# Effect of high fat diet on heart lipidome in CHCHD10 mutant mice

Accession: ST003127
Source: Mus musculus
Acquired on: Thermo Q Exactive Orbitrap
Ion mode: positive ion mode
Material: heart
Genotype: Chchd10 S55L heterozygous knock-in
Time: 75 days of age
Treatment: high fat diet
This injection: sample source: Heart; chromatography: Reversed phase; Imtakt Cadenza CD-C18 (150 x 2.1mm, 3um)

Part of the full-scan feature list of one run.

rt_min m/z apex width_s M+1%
16.80 653.5495 7.9e6 10 47
16.84 748.5264 8.0e6 11 -
16.84 786.5028 6.0e6 10 50
16.88 790.5371 5.1e8 10 51
16.88 812.5161 7.3e6 6 43
16.88 649.5183 7.0e6 9 49
16.92 790.5726 6.0e8 11 50
16.96 780.5508 2.0e7 20 50
16.98 758.5687 4.3e9 13 47
17.03 812.5423 8.6e7 13 48
17.03 603.5341 5.1e7 10 42
17.03 880.5904 4.1e7 10 47
17.03 863.5633 2.2e7 10 56
17.05 577.5184 9.2e7 11 39
17.07 816.5879 6.4e7 13 56
17.07 766.5581 4.5e7 13 46
17.07 749.5330 2.0e7 13 41
17.09 784.5837 2.1e9 13 50
17.11 820.5830 4.9e7 13 53
17.13 838.5571 2.1e7 13 50
17.17 816.5524 8.1e6 10 68
17.22 796.5815 7.5e6 12 53
17.24 705.5897 7.3e7 10 42
17.28 834.5992 8.6e7 22 57
17.28 762.5041 8.4e6 8 49
17.30 792.5889 5.4e8 10 51
17.30 740.5219 2.1e8 10 46
17.32 788.5449 3.0e7 13 49
17.32 830.5667 8.1e6 13 58
17.34 818.6039 1.1e8 12 53
17.34 860.6160 6.2e6 25 55
17.36 808.5837 8.9e8 13 52
17.36 720.5531 2.0e7 12 39
17.40 766.5379 4.1e8 10 49
17.40 625.5192 6.8e6 10 47
17.44 753.6129 4.0e8 12 46
17.46 752.6066 2.6e7 12 -
17.47 906.6055 6.4e7 10 48
17.47 629.5498 6.4e7 10 47
17.47 717.5899 6.2e7 12 47
17.47 889.5791 2.9e7 10 56
17.49 766.5732 6.5e8 10 49
17.49 792.5548 1.7e7 16 46
17.49 911.5609 6.5e6 10 56
17.51 746.5691 3.1e7 13 48
17.59 796.5834 1.4e8 12 51
17.63 716.5219 1.7e8 10 46
17.63 822.5989 2.1e7 10 53
17.65 770.5087 1.8e7 14 50
17.67 743.6057 1.0e7 11 50
17.67 607.5082 7.2e6 10 47
17.69 748.5272 1.1e9 10 48
17.70 838.5580 4.4e7 13 50
17.70 778.5363 2.5e7 10 51
17.70 747.6013 5.6e6 10 -
17.72 742.5382 2.0e8 10 43
17.78 774.5422 5.9e8 10 51
17.78 814.5581 2.1e7 13 47
17.78 920.6002 8.6e6 8 54
17.80 768.5893 2.8e8 8 50
17.80 796.5255 1.3e7 9 48
17.82 742.5738 1.3e8 8 45
17.84 794.6045 2.3e8 9 51
17.84 798.5992 1.6e7 10 52
17.84 804.5882 1.1e7 9 53
17.86 772.5842 1.5e8 10 46
17.88 820.6212 1.3e7 13 48
17.90 810.6000 3.3e8 14 52
17.91 860.6155 1.7e7 13 44
17.91 932.6226 1.4e7 11 67
17.91 655.5659 1.4e7 9 45
17.93 915.5987 6.5e6 9 53
17.95 834.6000 5.4e9 13 54
17.97 629.5493 1.6e7 10 57
17.97 906.6055 1.5e7 11 54
17.97 889.5803 8.0e6 10 56
17.99 766.5376 1.0e8 10 46
17.99 856.5812 3.4e7 18 55
17.99 834.7296 6.7e6 13 -
18.01 834.5338 2.3e7 16 45
18.01 924.5977 8.9e6 9 43
18.01 536.1650 8.5e6 10 48
18.01 872.5532 6.3e6 18 47
18.01 550.6278 6.3e6 13 -
18.03 777.5616 1.3e7 11 34
18.05 711.5657 8.9e7 10 39
18.05 710.5597 5.9e6 10 -
18.07 792.5531 8.1e7 10 53
18.13 792.5891 1.2e8 9 51
18.13 744.5890 5.8e7 9 48
18.13 768.5494 1.5e7 21 44
18.14 770.6040 2.7e7 9 51
18.14 746.5088 1.1e7 7 44
18.16 724.5273 3.0e8 10 46
18.16 754.5372 1.6e7 9 48
18.16 508.5816 5.7e6 10 44
18.18 756.5504 1.5e7 9 53
18.20 734.5689 1.8e9 9 46
18.20 840.5736 3.7e7 11 57
18.20 818.6042 8.9e6 16 60
18.20 822.5987 8.8e6 9 58
18.22 750.5424 2.3e8 10 49
18.22 772.5246 7.2e6 10 50
18.26 782.5662 2.0e7 11 48
18.26 798.5998 1.3e7 9 47
18.28 760.5842 3.3e9 11 47
18.28 605.5501 7.3e6 13 54
18.30 731.6056 4.6e8 10 48
18.30 531.5473 3.8e7 11 39
18.32 513.5368 6.7e7 11 36
18.32 760.4918 6.9e6 9 51
18.36 810.5375 2.6e7 14 -
18.39 810.5997 6.4e9 13 52
18.39 832.5807 2.4e7 11 51
18.41 811.5396 1.4e7 10 -
18.43 795.6075 1.6e7 26 -
18.43 730.5384 6.4e6 11 57
18.45 836.6144 5.9e8 11 54
18.47 768.5534 2.2e7 10 37
18.49 839.6246 2.2e7 11 -
18.49 792.6514 5.8e6 7 -
18.51 757.6211 1.5e8 8 48
18.51 700.5269 3.3e7 9 42
18.51 752.5582 2.8e7 10 50
18.53 792.5529 2.6e9 9 50
18.53 651.5344 3.5e7 9 54
18.53 762.5425 1.9e7 10 48
18.53 818.5677 1.0e7 9 49
18.55 814.5339 1.5e7 11 57
18.55 778.5735 7.8e6 9 51
18.57 790.5584 2.7e7 10 55
18.57 726.5431 1.7e7 10 56
18.62 818.6046 3.8e7 14 61
18.62 794.6034 2.7e7 26 -
18.64 786.6001 8.2e9 14 50
18.68 786.6605 3.2e7 15 47
18.68 786.4814 7.9e6 14 -
18.68 605.5493 6.3e6 16 -
18.68 786.4599 6.2e6 11 -
18.72 848.6170 1.2e7 13 63
18.76 750.5427 1.1e8 9 44
18.76 808.5803 3.5e7 14 50
18.79 824.5541 6.0e6 11 61
18.81 776.5582 2.7e7 9 48
18.81 824.6156 6.6e6 13 61
18.81 682.5389 6.1e6 10 42
18.83 718.5375 5.3e7 9 45
18.85 862.6304 9.8e7 8 54
18.89 796.6197 7.9e7 10 50
18.89 820.6201 6.6e7 10 51
18.89 869.6716 8.4e6 11 53
18.91 768.5532 2.5e9 11 49
18.91 627.5340 4.1e7 11 49
18.91 790.5321 1.7e7 16 47
18.93 836.6148 1.1e9 11 54
18.93 733.6211 2.7e7 11 45
18.95 738.5434 6.2e6 11 54
18.97 794.5681 1.4e8 11 50
18.99 718.5735 3.9e7 10 45
18.99 748.5840 2.0e7 9 42
19.00 812.6151 1.9e9 11 51
19.06 774.5998 1.2e8 11 48
19.06 744.5881 1.1e8 10 40
19.06 794.6050 8.4e7 10 52
19.08 745.6201 6.6e7 10 48
19.08 824.6147 4.8e7 10 50
19.10 792.6259 8.0e6 9 47
19.14 766.5351 1.7e7 13 40
19.16 744.5537 1.4e9 9 47
19.16 603.5349 3.4e7 9 43
19.18 520.5087 4.5e7 10 38
19.18 538.5192 2.6e7 10 38
19.18 802.5737 1.4e7 10 53
19.18 806.5685 1.1e7 11 50
19.18 782.5679 9.3e6 14 49
19.20 720.5896 7.7e7 11 44
19.22 776.5582 1.1e9 10 50
19.22 771.6373 3.2e7 11 45
19.22 635.5391 6.5e6 9 48
19.23 752.5579 1.2e8 11 45
19.23 658.5397 9.1e6 10 47
19.25 746.6047 1.4e8 13 46
19.29 796.6199 7.8e7 10 49
19.29 798.5394 1.4e7 13 51
19.33 800.6151 1.1e8 10 52
19.33 610.1837 2.7e7 9 49
19.33 822.6357 2.3e7 12 56
19.33 770.6053 2.1e7 11 46
19.33 838.5469 7.3e6 12 50
19.35 546.5242 2.9e7 10 42
19.35 860.6127 8.3e6 12 56
19.37 838.6309 1.2e9 12 55
19.37 564.5347 2.3e7 10 41
19.39 862.6303 3.4e7 12 53
19.39 337.2733 1.1e7 10 26
19.41 794.5686 7.4e8 9 53
19.41 653.5498 9.2e6 9 59
19.43 816.5507 1.5e7 10 50
19.45 780.5831 1.8e7 20 33
19.45 755.5742 1.4e7 16 30
19.46 770.5689 1.3e8 9 47
19.48 864.6458 2.2e7 12 49
19.52 820.6197 1.7e7 9 54
19.54 634.5400 4.7e7 8 38
19.54 772.6206 2.3e7 9 53
19.54 782.5678 1.0e7 9 54
19.54 617.5129 6.1e6 7 44
19.56 764.5731 1.1e8 8 54
19.56 1187.7494 5.3e7 21 69
19.56 599.5030 3.3e7 10 41
19.56 1169.7382 1.6e7 9 85
19.56 774.5420 6.8e6 9 48
19.58 762.6000 7.0e8 9 45
19.58 752.5584 4.5e8 9 49
19.58 663.4529 2.1e8 9 45
19.58 750.5586 4.5e7 8 51
19.58 680.4796 3.8e7 9 42
19.58 702.5426 3.0e7 9 43
19.58 736.5438 7.2e6 7 40
19.60 779.5774 5.5e7 18 -
19.60 826.6285 6.0e6 13 47
19.68 788.6155 4.7e9 13 49
19.73 759.6368 4.7e8 12 48
19.77 811.6670 1.3e8 13 53
19.77 536.6123 1.6e7 10 41
19.81 814.6305 9.3e8 12 52
19.81 796.5835 1.8e8 9 50
19.81 820.5832 9.0e6 9 56
19.81 758.5679 7.3e6 9 -
19.83 780.5899 3.2e7 9 43
19.83 755.5779 1.2e7 8 24
19.85 785.6527 1.9e8 12 51
19.85 728.5581 9.0e7 9 46
19.85 515.4126 6.3e6 10 36
19.87 658.5398 1.8e7 10 45
19.89 836.6131 2.3e7 19 -
19.91 537.5351 1.2e8 10 38
19.91 638.6553 3.0e7 10 43
19.91 684.5555 1.4e7 12 54
19.91 624.6398 1.3e7 10 39
19.96 822.6344 8.0e6 20 49
19.96 807.6343 7.0e6 13 43
19.98 844.6438 5.7e6 15 60
20.02 800.5552 1.0e7 8 52
20.04 778.5740 7.8e7 9 49
20.06 720.5533 1.2e7 9 49
20.12 746.5690 2.0e8 9 47
20.14 824.6510 1.8e7 10 55
20.14 1189.7650 1.5e7 21 70
20.14 848.6516 8.1e6 10 58
20.14 864.6466 6.2e6 9 51
20.16 831.6938 2.8e7 9 52
20.18 776.6155 7.4e6 9 56
20.20 761.6520 2.0e7 11 45
20.22 684.2025 6.7e7 8 63
20.22 840.6462 3.3e7 11 52
20.24 802.6308 6.3e7 12 52
20.24 772.5847 2.3e7 12 47
20.24 634.5402 1.8e7 9 44
20.24 746.6044 1.3e7 11 46
20.24 866.6620 1.1e7 9 49
20.24 805.6776 8.9e6 9 51
20.24 813.6822 7.0e6 11 50
20.26 772.6209 1.0e7 12 -
20.26 665.5111 6.3e6 9 47
20.29 660.5558 3.9e7 11 45
20.31 773.6528 1.3e8 12 48
20.31 686.5713 1.5e7 18 47
20.35 828.6467 6.4e6 14 -
20.39 804.5890 6.7e7 9 52
20.41 799.6678 1.0e8 9 51
20.41 780.5896 9.2e7 9 52
20.41 748.6209 5.3e7 9 48
20.41 802.5718 1.1e7 10 51
20.41 826.5709 8.6e6 12 55
20.41 850.6673 6.5e6 13 55
20.45 774.6336 1.2e7 8 56
20.45 824.6516 1.0e7 10 50
20.49 548.5400 1.7e8 8 40
20.49 566.5505 1.3e8 9 40
20.49 588.5323 4.1e7 9 38
20.49 1154.0756 2.2e7 7 83
20.49 1181.0390 9.7e6 7 88
20.49 604.5064 7.4e6 9 44
20.49 1132.0935 6.3e6 7 74
20.51 610.5402 8.4e7 9 41
20.51 615.4954 2.4e7 9 40
20.51 575.5029 1.2e7 9 45
20.51 313.2733 7.5e6 9 22
20.51 631.4695 6.1e6 9 46
20.53 337.2732 1.1e7 10 25
20.55 636.5557 1.7e8 10 44
20.55 601.5185 1.5e7 10 46
20.55 657.4848 1.2e7 10 42
20.55 619.5292 9.4e6 10 44
20.55 339.2890 7.2e6 10 26
20.57 641.5108 4.1e7 9 43
20.59 782.6039 2.2e7 12 52
20.59 1180.0911 6.1e6 8 83
20.61 592.5660 6.3e7 8 44
20.61 574.5554 6.2e7 8 42
20.61 614.5478 2.3e7 8 45
20.66 838.6288 8.8e6 15 48
20.66 686.5712 6.1e6 12 50
20.68 816.6462 1.2e8 12 53
20.68 704.5581 8.1e6 9 40
20.70 780.5896 4.2e7 10 50
20.72 813.6832 5.6e8 10 53
20.72 790.6308 1.3e8 10 48
20.72 835.6644 4.5e7 10 54
20.72 730.5737 2.1e7 10 50
20.72 812.6131 7.5e6 13 75
20.80 605.5838 8.2e7 9 38
20.82 787.6681 6.9e8 11 51
20.82 570.5466 2.2e7 9 40
20.82 346.3328 1.0e7 9 25
20.82 299.2576 8.3e6 9 22
20.82 626.5129 8.0e6 12 39
20.82 825.6226 6.8e6 12 56
20.84 809.6494 6.2e7 11 53
20.84 610.5391 2.5e7 12 37
20.92 842.6617 1.2e7 23 56
20.92 756.5895 9.8e6 9 49
21.02 686.5715 5.4e7 9 49
21.02 691.5266 2.3e7 9 47
21.02 627.5348 1.0e7 9 46
21.02 644.5610 8.1e6 12 41
21.02 707.5005 7.3e6 9 49
21.04 562.5558 1.2e7 9 41
21.04 564.6441 1.1e7 9 40
21.04 580.5661 1.1e7 9 42
21.04 662.5715 9.6e6 11 48
21.06 758.2212 4.0e7 9 73
21.06 693.5412 8.2e6 11 46
21.06 774.6003 7.9e6 11 50
21.07 748.5849 7.0e6 9 45
21.11 565.5667 1.4e8 8 40
21.11 666.6868 3.6e7 8 49
21.11 652.6712 1.5e7 9 46
21.11 816.7018 5.9e6 11 26
21.13 606.5823 8.4e6 9 40
21.13 587.5484 7.6e6 9 30
21.13 588.5714 6.0e6 9 46
21.23 789.6830 8.8e6 12 50
21.25 806.6470 9.2e6 8 49
21.27 823.6652 1.5e7 8 51
21.27 784.6658 6.5e6 8 48
21.29 801.6837 1.2e8 10 49
21.31 667.5264 3.5e7 10 44
21.31 591.4956 9.9e6 10 37
21.31 683.5004 7.6e6 8 46
21.33 662.5712 1.1e8 8 46
21.33 586.5403 1.5e7 8 -
21.33 688.5867 1.2e7 10 50
21.33 645.5446 9.3e6 7 43
21.33 633.4853 7.2e6 11 47
21.33 551.5031 7.1e6 8 44
21.35 612.5559 9.8e7 8 42
21.35 617.5110 3.5e7 11 45
21.35 577.5186 2.6e7 8 39
21.35 313.2733 1.6e7 10 21
21.35 808.6202 5.8e6 10 42
21.37 629.5500 9.7e6 11 47
21.39 638.5714 1.5e8 17 44
21.39 643.5264 4.4e7 15 45
21.39 339.2890 3.4e7 8 23
21.39 603.5342 2.4e7 14 42
21.39 698.2542 8.6e6 10 64
21.39 776.6521 8.3e6 11 51
21.41 659.5005 9.1e6 18 44
21.49 664.5867 3.0e7 9 46
21.49 669.5418 8.3e6 11 46
21.53 594.5817 9.8e7 8 43
21.53 576.5712 9.8e7 8 42
21.53 646.6125 3.7e7 9 47
21.53 616.5635 2.7e7 11 44
21.53 628.6022 2.6e7 9 49
21.53 668.5943 1.2e7 12 47
21.55 341.3046 7.2e6 9 25
21.55 337.2732 6.4e6 9 24
21.61 620.5972 5.6e7 9 45
21.61 602.5866 4.7e7 9 44
21.61 642.5789 1.7e7 11 45
21.61 844.6779 6.0e6 13 53
21.65 688.5869 7.5e6 9 49
21.67 832.2391 1.6e7 8 79
21.69 815.6993 2.2e8 8 53
21.69 837.6804 3.1e7 8 53
21.91 690.6028 1.2e7 8 47
21.93 608.5975 1.7e7 8 45
21.93 590.5871 1.5e7 8 44
21.93 630.5794 7.9e6 10 25
21.93 655.5660 6.7e6 10 46
21.93 672.5924 6.1e6 11 44
21.95 772.2732 1.2e7 8 71
21.98 634.6130 2.4e7 10 45
21.98 616.6024 1.8e7 10 47
21.98 656.5946 1.0e7 10 45
22.00 593.5979 3.8e7 10 41
22.00 592.6754 2.3e7 10 46
